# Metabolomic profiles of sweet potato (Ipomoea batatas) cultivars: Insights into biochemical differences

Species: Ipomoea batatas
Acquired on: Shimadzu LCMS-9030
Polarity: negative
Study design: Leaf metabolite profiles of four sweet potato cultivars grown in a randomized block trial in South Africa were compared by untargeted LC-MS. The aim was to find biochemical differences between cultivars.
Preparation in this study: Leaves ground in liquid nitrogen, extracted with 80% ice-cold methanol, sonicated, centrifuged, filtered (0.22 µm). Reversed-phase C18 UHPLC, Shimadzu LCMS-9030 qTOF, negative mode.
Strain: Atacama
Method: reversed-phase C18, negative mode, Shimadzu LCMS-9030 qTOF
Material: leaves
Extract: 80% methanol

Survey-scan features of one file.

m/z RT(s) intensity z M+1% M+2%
709.483 552 2.2e4 1 46 -
696.471 553 4.7e3 - - -
355.322 565 1.2e4 1 26 6
961.613 566 8.0e3 - - -
962.616 569 4.4e3 - - -
756.528 572 4.4e3 1 50 21
839.500 580 6.5e3 - - -
833.521 594 2.2e4 - - -
834.524 595 1.1e4 - - -
683.467 607 2.5e4 1 43 -
981.582 610 3.0e4 1 57 20
971.553 610 7.6e3 1 56 53
810.515 621 6.2e3 1 45 -
748.515 622 3.6e4 1 50 46
845.493 622 7.7e3 1 41 -
758.544 622 7.5e4 1 47 14
712.539 622 2.2e4 1 47 -
826.532 622 6.3e3 - - -
844.490 622 1.5e4 - - -
738.509 624 6.3e3 - - -
693.452 648 1.8e4 - - -
694.455 649 8.2e3 1 45 -
816.504 659 1.4e4 - - -
710.486 660 9.1e3 - - -
709.483 661 2.0e4 - - -
817.505 661 5.8e3 - - -
815.500 662 3.0e4 - - -
707.467 666 6.0e3 - - -
336.859 698 1.0e4 - - -
308.863 700 4.9e3 - - -
190.928 700 1.2e4 1 9 -
146.938 701 7.8e3 - - -
307.856 704 5.6e3 - - -
